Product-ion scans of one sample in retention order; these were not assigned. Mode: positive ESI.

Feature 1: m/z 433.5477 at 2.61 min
285.102 (100) 388.169 (84) 217.117 (80) 221.102 (71) 310.141 (71) 413.160 (61) 110.070 (56) 332.651 (55) 349.162 (47) 235.118 (45) 266.123 (38) 388.671 (38) 207.125 (38) 363.177 (36) 278.144 (34) 374.169 (26) 276.109 (26) 193.107 (25) 183.148 (25) 391.171 (24) 324.139 (24) 296.158 (22) 199.108 (22) 314.172 (21) 101.069 (21) 356.168 (20) 294.118 (19) 208.106 (19) 166.062 (18) 204.077 (18) 414.163 (18) 181.096 (16) 264.127 (16) 165.076 (16) 345.163 (15) 292.139 (15)

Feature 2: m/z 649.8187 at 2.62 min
314.171 (100) 217.118 (58) 459.244 (23) 388.169 (19) 285.102 (18) 315.172 (16) 199.107 (15) 413.158 (14) 363.178 (11) 181.096 (11) 235.120 (10) 129.101 (10) 493.238 (9) 388.670 (9) 460.248 (8) 221.103 (8) 302.150 (7) 171.114 (7) 649.812 (7) 647.272 (7) 218.120 (6) 310.144 (6) 261.146 (6) 391.170 (6) 266.123 (6) 573.312 (6) 296.161 (5) 349.165 (5) 316.175 (5) 211.142 (5) 374.173 (5) 219.129 (4) 389.169 (4) 479.243 (4) 195.110 (4) 187.108 (4)

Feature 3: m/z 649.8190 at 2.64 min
314.171 (100) 217.118 (69) 459.244 (43) 199.107 (25) 388.169 (23) 285.101 (21) 181.098 (21) 413.160 (20) 315.173 (19) 460.250 (14) 363.175 (14) 294.183 (13) 493.235 (12) 171.112 (12) 261.143 (11) 647.322 (11) 235.119 (10) 647.277 (10) 213.122 (10) 573.320 (10) 221.103 (9) 369.177 (9) 215.138 (9) 649.816 (9) 387.187 (9) 482.256 (8) 349.163 (8) 302.150 (8) 195.112 (8) 266.124 (7) 312.190 (7) 436.694 (7) 243.132 (7) 483.261 (6) 648.312 (6) 461.237 (6)

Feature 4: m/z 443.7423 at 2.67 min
235.118 (100) 217.117 (76) 363.177 (46) 314.171 (29) 110.070 (19) 266.124 (17) 391.172 (16) 166.062 (14) 364.181 (10) 207.123 (9) 236.121 (9) 294.119 (9) 339.202 (8) 155.093 (8) 276.109 (8) 201.123 (8) 208.112 (8) 199.107 (7) 183.148 (7) 218.118 (6) 181.095 (6) 162.103 (5) 197.129 (5) 273.162 (5) 195.080 (5) 296.157 (5) 209.089 (5) 130.049 (5) 276.169 (4) 165.078 (4) 126.056 (4) 248.114 (4) 215.139 (4)

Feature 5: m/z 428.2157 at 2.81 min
269.105 (100) 110.070 (70) 397.164 (61) 380.170 (56) 217.117 (47) 266.124 (44) 363.176 (43) 235.118 (40) 302.145 (35) 155.092 (29) 324.655 (28) 166.060 (27) 207.123 (26) 252.079 (22) 241.111 (21) 380.672 (17) 391.170 (16) 294.119 (15) 199.106 (14) 196.089 (14) 101.070 (14) 183.149 (14) 345.167 (14) 296.160 (14) 249.098 (13) 259.134 (13) 208.108 (12) 276.109 (12) 366.171 (12) 398.166 (12) 270.108 (11) 316.141 (11) 209.092 (10) 84.043 (10) 148.086 (10) 181.097 (10)

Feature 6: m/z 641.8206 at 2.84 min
314.169 (100) 217.117 (71) 269.106 (33) 397.169 (24) 363.178 (23) 380.175 (21) 235.118 (20) 315.173 (17) 631.265 (10) 166.059 (10) 573.315 (10) 218.125 (10) 391.174 (9) 266.125 (9) 485.229 (8) 380.670 (8) 110.072 (8) 252.083 (7) 183.147 (6) 241.110 (6) 195.111 (6) 471.244 (6) 324.660 (6) 545.302 (6) 364.176 (6) 398.173 (5) 491.244 (5) 474.220 (5) 270.117 (5) 302.142 (4) 316.168 (4) 533.764 (4) 296.158 (4) 252.135 (4) 366.173 (4) 485.722 (4)

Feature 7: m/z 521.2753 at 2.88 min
245.112 (100) 129.101 (53) 201.123 (41) 217.116 (36) 229.117 (26) 259.092 (25) 110.069 (19) 394.162 (14) 227.107 (14) 231.094 (13) 197.130 (13) 102.054 (12) 241.087 (10) 199.105 (10) 443.221 (10) 171.109 (9) 242.186 (8) 215.138 (8) 246.118 (8) 209.094 (8) 358.158 (8) 148.056 (7) 244.095 (7) 130.047 (7) 226.119 (7) 327.199 (7) 133.060 (6) 225.123 (6) 346.171 (6) 181.100 (6) 213.091 (6) 198.125 (5) 244.133 (5) 356.150 (5) 346.147 (5) 86.096 (5)

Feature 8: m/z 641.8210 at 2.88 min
314.173 (100) 217.118 (60) 269.105 (34) 215.133 (23) 397.173 (22) 315.172 (21) 235.123 (18) 380.172 (18) 363.174 (18) 266.128 (13) 485.234 (11) 380.685 (10) 631.288 (9) 252.082 (8) 573.308 (8) 218.112 (8) 294.123 (7) 241.109 (7) 272.153 (7) 183.147 (7) 364.163 (7) 398.173 (7) 385.231 (6) 339.203 (6) 110.073 (6) 197.136 (6) 391.169 (6) 385.275 (6) 302.148 (5) 212.099 (5) 270.107 (5) 485.755 (5) 155.085 (5) 244.127 (5) 167.121 (5) 363.126 (5)

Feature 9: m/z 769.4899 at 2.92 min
215.138 (100) 385.243 (49) 272.159 (24) 216.144 (12) 386.258 (10) 386.235 (10) 268.164 (5) 155.083 (4)

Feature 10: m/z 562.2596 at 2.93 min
183.148 (100) 211.144 (51) 316.183 (46) 219.080 (35) 171.076 (27) 217.116 (27) 247.080 (18) 219.125 (16) 203.103 (14) 184.154 (12) 344.143 (11) 231.109 (10) 231.077 (9) 344.117 (8) 317.201 (7) 212.141 (6) 298.179 (6) 317.166 (6) 229.076 (4)

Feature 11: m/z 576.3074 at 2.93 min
314.164 (100) 217.118 (90) 363.176 (40) 235.119 (36) 266.129 (33) 314.658 (29) 428.215 (25) 110.070 (25) 315.167 (24) 331.161 (19) 573.313 (15) 155.094 (15) 226.125 (13) 245.129 (13) 259.141 (12) 419.721 (12) 218.115 (12) 120.082 (12) 155.073 (12) 245.110 (11) 500.226 (11) 428.161 (11) 500.254 (11) 249.099 (10) 215.138 (10) 315.211 (10) 175.082 (9) 331.200 (9) 183.153 (8) 120.066 (8) 545.292 (8) 267.127 (8) 195.097 (8) 126.056 (8) 216.099 (7) 195.114 (7)

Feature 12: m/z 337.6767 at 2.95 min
244.139 (100) 147.080 (71) 143.120 (54) 233.138 (51) 130.052 (44) 136.076 (41) 227.113 (32) 261.128 (17) 245.137 (13) 245.106 (8) 84.046 (8) 234.123 (7) 234.147 (7) 171.115 (6) 144.119 (6) 148.078 (6) 137.081 (5) 115.090 (4) 107.056 (4)

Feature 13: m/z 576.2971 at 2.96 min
217.118 (100) 314.166 (94) 235.118 (34) 266.120 (32) 363.179 (30) 428.202 (29) 331.161 (22) 315.155 (22) 110.068 (21) 245.127 (18) 155.094 (17) 218.123 (16) 120.078 (15) 226.123 (14) 573.291 (14) 183.147 (13) 573.325 (12) 500.234 (12) 259.133 (11) 429.191 (11) 249.091 (10) 429.229 (10) 419.720 (10) 195.104 (9) 175.089 (9) 545.326 (9) 203.090 (8) 207.124 (8) 219.126 (8) 420.219 (8) 101.068 (7) 339.180 (7) 267.125 (7) 215.128 (7) 364.185 (7) 391.174 (7)

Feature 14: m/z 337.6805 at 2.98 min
244.130 (100) 147.075 (85) 143.116 (74) 233.128 (65) 130.048 (65) 136.074 (55) 227.102 (32) 261.124 (15) 245.130 (13) 234.129 (10) 115.084 (9) 171.113 (8) 144.119 (8) 148.079 (7) 84.042 (6) 131.051 (5)

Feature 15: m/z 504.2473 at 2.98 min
244.133 (100) 217.132 (88) 245.133 (60) 302.148 (42) 233.130 (37) 436.221 (27) 129.097 (27) 197.126 (26) 110.074 (26) 172.114 (23) 227.102 (23) 147.078 (22) 136.073 (21) 201.124 (20) 266.128 (18) 226.160 (18) 215.146 (17) 171.076 (17) 235.121 (16) 241.082 (16) 408.238 (16) 187.100 (15) 130.050 (14) 183.147 (14) 203.099 (14) 226.109 (14) 173.107 (13) 157.096 (12) 86.093 (12) 225.127 (12) 188.071 (12) 407.190 (12) 233.094 (12) 218.128 (12) 183.112 (11) 198.138 (11)

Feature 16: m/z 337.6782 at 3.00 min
244.135 (100) 233.135 (65) 130.050 (64) 147.076 (64) 136.077 (55) 143.119 (55) 227.104 (34) 261.133 (20) 245.146 (13) 245.131 (12) 234.138 (10) 84.043 (8) 171.117 (8) 115.088 (7) 148.077 (7) 245.100 (7) 144.121 (6) 137.079 (6) 228.113 (5) 119.048 (5) 101.072 (5)

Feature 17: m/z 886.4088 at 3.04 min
670.330 (100) 886.399 (75) 671.331 (37) 324.155 (23) 653.312 (22) 437.239 (14) 672.328 (9) 635.294 (9) 296.137 (9) 522.211 (8) 654.298 (8) 551.286 (7) 540.222 (7) 573.285 (6) 767.341 (6) 409.226 (5) 868.380 (5) 869.387 (5) 409.256 (4) 868.412 (4) 438.237 (4) 325.155 (4) 227.097 (4) 652.318 (4) 244.121 (4)

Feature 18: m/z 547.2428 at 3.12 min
229.156 (100) 241.076 (33) 159.083 (32) 170.057 (28) 183.109 (24) 228.132 (22) 244.110 (22) 130.052 (22) 258.104 (20) 213.086 (19) 229.062 (18) 369.138 (18) 101.069 (17) 285.082 (17) 209.099 (16) 183.149 (16) 302.107 (16) 195.073 (15) 129.062 (15) 217.139 (15) 340.117 (14) 243.097 (14) 226.071 (14) 130.069 (14) 340.158 (13) 84.041 (13) 354.160 (13) 226.091 (13) 181.098 (12) 243.126 (12) 483.195 (12) 351.126 (12) 230.155 (12) 225.100 (12) 483.158 (12) 170.027 (11)

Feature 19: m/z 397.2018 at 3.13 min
229.139 (100) 183.144 (64) 183.111 (62) 266.093 (36) 183.194 (34) 183.084 (33) 266.134 (31) 266.052 (28) 229.238 (26) 183.220 (22) 351.177 (22) 127.060 (20) 230.152 (17) 169.015 (16) 183.021 (15) 169.060 (15) 184.133 (15) 143.110 (14) 155.088 (14) 143.155 (14) 127.095 (14) 169.039 (14) 141.087 (13) 141.038 (12) 127.140 (12) 129.121 (12) 169.082 (12) 110.091 (11) 169.124 (11) 238.104 (10) 238.059 (10) 351.244 (10) 184.221 (9) 230.192 (9) 156.051 (9) 171.087 (9)

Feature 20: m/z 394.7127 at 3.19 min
241.129 (100) 286.149 (65) 371.237 (54) 269.125 (41) 258.153 (38) 132.100 (30) 197.128 (30) 102.055 (29) 199.107 (24) 181.096 (20) 227.104 (20) 157.107 (18) 112.087 (18) 243.130 (18) 86.095 (17) 242.131 (13) 136.074 (13) 287.148 (13) 354.216 (12) 84.042 (12) 226.116 (12) 183.148 (12) 382.211 (12) 229.160 (11) 140.079 (9) 381.215 (9) 110.068 (9) 244.163 (8) 244.137 (8) 86.079 (8) 183.108 (8) 372.248 (8) 130.047 (8) 225.119 (8) 259.158 (7) 241.175 (7)

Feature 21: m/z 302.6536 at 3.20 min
136.075 (100) 169.133 (41) 116.069 (28) 233.128 (27) 261.122 (20) 197.126 (10) 137.075 (10) 227.101 (10) 147.041 (9) 119.049 (8) 98.060 (6) 84.045 (5) 91.050 (5) 117.068 (5) 190.118 (4) 216.100 (4)

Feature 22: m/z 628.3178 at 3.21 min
415.204 (100) 284.115 (80) 155.077 (43) 186.119 (35) 243.127 (30) 416.209 (23) 187.067 (18) 256.124 (12) 302.126 (11) 285.119 (11) 127.082 (11) 197.125 (9) 214.112 (9) 244.125 (9) 169.092 (8) 318.155 (8) 261.136 (7) 397.199 (7) 132.100 (6) 415.097 (6) 416.281 (5) 159.073 (5) 141.098 (5) 245.106 (5) 156.080 (5) 369.196 (4)

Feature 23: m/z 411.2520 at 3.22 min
215.135 (100) 153.103 (68) 298.171 (62) 197.123 (44) 169.135 (43) 181.095 (28) 141.144 (10) 216.141 (10) 299.170 (9) 215.058 (8) 154.120 (7) 181.057 (7) 112.125 (7) 298.253 (6) 198.132 (6) 215.027 (5) 199.102 (5) 112.087 (5) 112.106 (5) 411.252 (4) 154.084 (4) 170.143 (4)

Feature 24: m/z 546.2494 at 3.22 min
183.148 (100) 227.099 (49) 211.142 (46) 300.190 (43) 219.078 (35) 233.128 (32) 183.119 (28) 171.075 (26) 199.108 (23) 229.157 (20) 247.075 (19) 227.062 (17) 203.139 (14) 197.094 (13) 229.121 (12) 184.150 (12) 227.142 (12) 261.117 (11) 219.116 (10) 223.104 (10) 326.169 (9) 171.112 (9) 233.177 (9) 219.143 (9) 233.083 (8) 120.082 (8) 199.057 (7) 344.116 (7) 326.131 (7) 336.165 (7) 245.104 (7) 336.140 (6) 244.096 (6) 197.131 (6) 326.229 (6) 239.100 (6)

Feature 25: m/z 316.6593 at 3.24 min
188.065 (100) 129.100 (91) 302.154 (73) 302.103 (48) 127.088 (47) 205.094 (39) 84.081 (33) 130.060 (33) 159.088 (23) 303.140 (22) 189.072 (20) 146.059 (20) 170.059 (14) 303.178 (13) 175.086 (11) 144.085 (11) 130.107 (11) 132.084 (11) 120.085 (10) 209.150 (10) 104.039 (9) 146.030 (9) 111.096 (9) 110.065 (9) 208.147 (9) 118.063 (8) 179.100 (8) 256.144 (8) 209.118 (8) 240.131 (8) 86.101 (8) 189.103 (8) 139.075 (7) 226.179 (7) 142.070 (7) 155.060 (7)

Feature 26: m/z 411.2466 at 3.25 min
153.100 (100) 215.139 (98) 169.131 (62) 298.170 (43) 181.096 (42) 197.124 (42) 112.103 (13) 154.112 (13) 141.130 (12) 216.135 (11) 154.094 (10) 110.067 (10) 299.193 (9) 280.161 (9) 198.115 (9) 216.153 (9) 98.090 (8) 299.172 (8) 170.135 (8) 155.091 (7) 181.045 (7) 199.096 (7) 183.151 (7) 197.083 (7) 203.105 (7) 226.157 (7) 182.098 (6) 226.112 (6) 198.135 (6) 212.155 (6) 113.070 (5) 182.121 (5) 328.164 (5) 110.085 (5) 244.128 (5) 158.098 (5)

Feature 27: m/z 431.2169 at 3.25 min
247.108 (100) 248.113 (14) 157.135 (13) 86.095 (9) 247.215 (8) 249.085 (5) 150.059 (4) 201.104 (4) 129.103 (4)

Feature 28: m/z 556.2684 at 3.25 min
245.111 (100) 136.073 (22) 120.079 (17) 246.115 (14) 283.141 (12)

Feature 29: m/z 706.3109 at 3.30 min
428.206 (100) 428.373 (39) 428.132 (37) 428.042 (35) 428.092 (31) 428.322 (30) 429.211 (22) 331.152 (15) 331.254 (12) 331.084 (12) 331.196 (11) 429.050 (10) 429.285 (9) 429.128 (9) 331.034 (8) 429.367 (8) 706.307 (6) 251.148 (6) 226.102 (6) 430.209 (6) 226.068 (5) 279.222 (5) 226.203 (5) 251.045 (5) 251.119 (5) 323.170 (5) 279.101 (4) 251.089 (4) 437.199 (4) 251.209 (4)

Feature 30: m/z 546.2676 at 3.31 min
233.125 (100) 286.173 (97) 183.145 (80) 261.120 (63) 211.141 (52) 136.070 (36) 376.185 (25) 235.141 (23) 279.130 (20) 189.119 (20) 234.128 (15) 287.174 (13) 262.123 (10) 116.066 (9) 143.113 (9) 263.137 (7) 300.190 (7) 268.160 (6) 212.146 (6) 171.111 (6) 184.148 (5) 377.188 (5) 217.131 (4)

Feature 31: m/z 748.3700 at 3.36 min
244.167 (100) 748.376 (90) 488.290 (36) 261.092 (24) 217.134 (23) 245.168 (15) 245.130 (15) 226.157 (12) 233.096 (11) 489.292 (11) 358.143 (10) 730.367 (10) 147.112 (8) 391.236 (7) 129.102 (6) 185.094 (5) 340.135 (5) 489.224 (4)

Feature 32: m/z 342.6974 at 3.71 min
215.139 (100) 243.135 (80) 86.098 (25) 213.084 (18) 110.065 (16) 216.147 (16) 244.136 (14) 183.148 (12) 130.064 (10) 230.118 (10) 87.099 (10) 229.155 (9) 197.122 (8) 239.113 (8) 133.059 (8) 215.197 (8) 215.064 (8) 244.107 (7) 230.099 (7) 245.127 (7) 102.052 (6) 129.104 (6) 243.193 (6) 170.123 (6) 185.162 (6) 169.131 (6) 116.034 (6) 115.069 (6) 183.122 (6) 185.064 (6) 230.173 (5) 217.133 (5) 140.141 (5) 197.160 (5) 212.097 (5) 240.132 (5)

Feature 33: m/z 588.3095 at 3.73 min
263.141 (100) 169.134 (98) 197.129 (78) 326.170 (60) 166.088 (29) 209.090 (27) 588.303 (21) 181.098 (17) 211.145 (16) 264.143 (15) 183.151 (14) 374.170 (11) 235.154 (11) 392.180 (10) 170.136 (9) 198.130 (9) 327.173 (9) 120.082 (6) 473.284 (6) 199.107 (5) 229.120 (5) 122.069 (4) 423.218 (4) 298.180 (4)

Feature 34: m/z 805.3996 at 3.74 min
527.290 (100) 528.299 (28) 805.410 (13) 430.237 (9) 323.178 (8) 279.122 (7) 251.123 (6) 226.125 (6) 529.302 (5) 428.223 (5)

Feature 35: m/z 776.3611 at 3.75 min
203.106 (100) 411.196 (79) 383.194 (32) 136.076 (19) 340.150 (18) 412.204 (17) 366.173 (17) 159.078 (15) 225.126 (14) 204.110 (12) 574.253 (11) 574.207 (11) 197.129 (7) 261.123 (7) 341.154 (6) 343.197 (6) 546.304 (6) 546.203 (6) 575.221 (6) 384.199 (6) 546.245 (6) 367.162 (5) 575.289 (5) 245.119 (4) 187.076 (4) 217.132 (4)

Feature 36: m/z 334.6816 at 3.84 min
201.122 (100) 167.078 (55) 156.097 (41) 212.104 (36) 229.157 (36) 195.071 (24) 184.118 (22) 125.069 (21) 184.100 (21) 201.171 (20) 141.102 (20) 239.149 (19) 86.094 (17) 309.127 (16) 183.146 (11) 309.174 (10) 168.084 (9) 213.109 (9) 139.100 (9) 139.079 (9) 310.148 (9) 202.132 (9) 183.116 (9) 229.219 (9) 120.080 (8) 229.086 (8) 195.038 (8) 264.131 (8) 150.057 (7) 309.199 (7) 213.085 (7) 195.113 (7) 153.069 (7) 202.107 (6) 166.069 (6) 264.156 (6)

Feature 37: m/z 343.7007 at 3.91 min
214.128 (100) 169.109 (94) 186.136 (62) 197.103 (60) 229.151 (50) 155.077 (46) 112.087 (46) 127.086 (35) 217.134 (28) 157.108 (25) 311.174 (18) 120.076 (17) 215.122 (16) 154.099 (14) 113.070 (14) 170.104 (14) 156.076 (13) 311.200 (12) 140.084 (12) 274.147 (9) 152.081 (8) 230.150 (8) 154.059 (8) 198.112 (7) 156.108 (7) 215.085 (7) 110.070 (7) 294.145 (7) 197.162 (6) 115.088 (6) 183.145 (6) 215.168 (6) 253.122 (6) 310.204 (6) 172.113 (6) 252.145 (6)

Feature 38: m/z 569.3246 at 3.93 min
226.116 (100) 169.133 (70) 230.119 (51) 230.097 (51) 359.209 (51) 359.181 (50) 468.245 (39) 197.124 (36) 359.245 (34) 339.198 (34) 213.086 (33) 468.280 (29) 359.123 (28) 198.134 (27) 243.131 (24) 244.145 (24) 262.134 (24) 213.130 (24) 230.068 (23) 339.165 (22) 147.120 (21) 227.115 (20) 147.097 (20) 519.689 (19) 468.185 (19) 115.083 (19) 243.107 (19) 243.160 (18) 169.178 (18) 169.093 (17) 197.083 (16) 328.185 (16) 519.761 (16) 229.119 (16) 325.196 (15) 519.880 (15)

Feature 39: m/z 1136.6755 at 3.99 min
1136.672 (100) 907.565 (27) 680.400 (12) 908.550 (11) 908.595 (10) 907.467 (9) 581.315 (9) 907.692 (8) 808.510 (7) 468.239 (7) 808.449 (6) 909.519 (6) 339.186 (6) 681.411 (6) 695.417 (5) 730.358 (5) 681.364 (4) 226.113 (4) 581.254 (4) 468.165 (3) 809.508 (3) 908.699 (3) 582.323 (3) 566.372 (3) 879.586 (3) 652.375 (2) 907.315 (2) 879.545 (2) 809.462 (2) 910.514 (2) 730.460 (2) 1119.663 (2) 469.233 (2) 780.476 (2) 880.565 (2) 553.330 (2)

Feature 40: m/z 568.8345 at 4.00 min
230.115 (100) 226.117 (44) 468.246 (32) 339.202 (20) 213.086 (20) 231.117 (11) 198.121 (10) 469.247 (9) 243.139 (8) 129.102 (8) 133.059 (6) 230.016 (6) 227.121 (6) 115.086 (6) 440.248 (5) 340.219 (4)

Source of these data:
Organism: Staphylococcus aureus
Acquired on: impact
Study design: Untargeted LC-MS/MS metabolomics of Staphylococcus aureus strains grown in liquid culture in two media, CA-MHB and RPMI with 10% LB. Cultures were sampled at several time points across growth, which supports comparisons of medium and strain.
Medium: CA-MHB
Strain: LAC
Method: positive polarity, MS2
Time: 1.5 h
Study: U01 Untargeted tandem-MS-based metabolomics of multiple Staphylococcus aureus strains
